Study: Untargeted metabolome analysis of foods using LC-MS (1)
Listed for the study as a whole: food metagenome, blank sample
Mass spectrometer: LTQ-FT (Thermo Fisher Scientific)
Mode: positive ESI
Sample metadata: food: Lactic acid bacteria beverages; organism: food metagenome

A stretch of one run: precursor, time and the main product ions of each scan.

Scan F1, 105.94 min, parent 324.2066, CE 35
- 268.2011/999
- 309.3198/40

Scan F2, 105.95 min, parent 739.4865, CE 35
- 649.6158/369
- 664.6920/50
- 665.6582/999
- 666.8716/248
- 679.4307/49
- 694.5905/115

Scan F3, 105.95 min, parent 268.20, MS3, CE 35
- 212.1116/999
- 252.2338/72

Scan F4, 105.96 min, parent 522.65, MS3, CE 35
- 289.5653/54
- 434.5258/46
- 478.8283/999
- 496.2673/77

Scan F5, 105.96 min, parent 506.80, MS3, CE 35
- 283.9828/102
- 400.7642/767
- 416.8605/195
- 462.8421/679
- 463.8116/690
- 480.7345/999

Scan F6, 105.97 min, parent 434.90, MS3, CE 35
- 328.9496/311
- 329.5829/159
- 344.4688/352
- 345.0703/143
- 346.7520/78
- 362.7616/640
- 363.9187/44
- 389.7583/999
- 390.8152/760
- 397.8480/43
- 406.9671/282
- 407.8384/169

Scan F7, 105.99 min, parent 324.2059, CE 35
- 268.2333/999

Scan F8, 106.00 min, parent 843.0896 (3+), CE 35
- 1899.5076/169
- 1919.4255/282
- 1936.5778/489
- 1938.0138/418
- 1943.1383/284
- 1964.9982/133
- 1966.3778/121
- 1968.2404/226
- 1972.2369/210
- 1973.7068/202
- 1974.4872/785
- 1980.0164/194
- 1984.5409/999
- 1985.6910/131
- 1988.4739/218
- 1989.6770/195
- 1990.3195/153
- 1996.3134/158

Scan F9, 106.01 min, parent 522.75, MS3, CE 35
- 336.9136/76
- 371.0626/179
- 416.9386/67
- 417.7337/57
- 434.8949/130
- 478.6320/999
- 496.5915/656

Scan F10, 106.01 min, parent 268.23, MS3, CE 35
- 196.9890/60
- 212.0658/999
- 252.0600/71

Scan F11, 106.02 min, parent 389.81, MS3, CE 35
- 283.7357/664
- 301.8310/313
- 345.8059/999
- 346.8544/159
- 361.7378/144
- 364.0358/348

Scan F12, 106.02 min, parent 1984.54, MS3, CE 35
- 1864.8630/180
- 1919.6614/201
- 1925.9922/122
- 1938.2117/312
- 1939.8357/124
- 1940.7900/184
- 1944.6406/195
- 1945.4023/543
- 1947.3694/349
- 1952.4492/125
- 1961.3965/225
- 1962.9331/123
- 1963.9390/313
- 1964.9377/361
- 1968.1375/648
- 1969.6956/398
- 1979.4209/999
- 1981.8367/184

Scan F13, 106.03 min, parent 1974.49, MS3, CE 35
- 1831.8313/87
- 1880.9377/267
- 1895.1155/116
- 1909.3794/80
- 1936.0940/424
- 1942.1353/137
- 1943.1772/107
- 1946.4355/127
- 1950.9827/999
- 1954.6082/124
- 1959.9709/188
- 1962.7625/91
- 1966.9099/77
- 1968.7913/158
- 1970.1067/215
- 1970.8821/168
- 1972.1580/108
- 1972.8845/100

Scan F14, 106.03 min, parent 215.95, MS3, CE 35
- 143.9416/182
- 147.7915/136
- 157.7681/70
- 169.0010/147
- 169.9363/652
- 171.9471/75
- 186.7463/999
- 188.0813/370
- 197.7850/505

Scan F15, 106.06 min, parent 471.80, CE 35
- 268.0258/113
- 334.9007/105
- 423.8079/64
- 428.0923/205
- 441.8551/262
- 442.7968/939
- 451.3626/595
- 453.1101/393
- 453.8909/492
- 457.8465/458
- 462.9895/999

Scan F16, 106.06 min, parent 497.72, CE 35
- 368.2792/468
- 423.4284/311
- 451.8573/344
- 452.7670/62
- 454.0580/381
- 456.9018/297
- 460.4099/999
- 469.8090/71
- 474.5425/390
- 477.3292/961
- 479.8734/322

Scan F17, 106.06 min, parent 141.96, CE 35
- 97.8898/999
- 113.8732/65

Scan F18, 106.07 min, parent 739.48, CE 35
- 648.5292/135
- 649.7341/999
- 665.7110/927
- 668.5338/101
- 693.8991/333

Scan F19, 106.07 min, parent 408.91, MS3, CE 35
- 318.9243/999

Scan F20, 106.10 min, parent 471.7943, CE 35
- 414.0171/369
- 424.8209/96
- 429.3211/94
- 454.0653/999
- 462.8357/121

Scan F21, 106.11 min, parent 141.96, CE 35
- 97.8499/999

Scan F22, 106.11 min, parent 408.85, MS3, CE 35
- 153.1989/126
- 318.9362/999

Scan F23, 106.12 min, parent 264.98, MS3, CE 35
- 249.0950/999

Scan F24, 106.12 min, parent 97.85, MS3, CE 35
- 57.4663/303
- 92.9332/999

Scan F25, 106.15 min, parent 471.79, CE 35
- 157.8741/249
- 269.1311/189
- 357.0411/363
- 369.3334/235
- 453.3678/189
- 457.8730/999

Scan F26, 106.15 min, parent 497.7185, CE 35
- 423.9496/191
- 433.2322/500
- 437.3745/372
- 440.3023/999

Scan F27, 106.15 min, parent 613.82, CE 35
- 523.8636/371
- 540.7328/246
- 576.4182/530
- 593.1066/841
- 595.7358/999

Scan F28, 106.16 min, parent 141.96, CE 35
- 97.8618/999

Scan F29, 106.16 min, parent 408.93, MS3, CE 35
- 318.9021/999

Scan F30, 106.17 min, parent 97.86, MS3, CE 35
- 56.9258/999
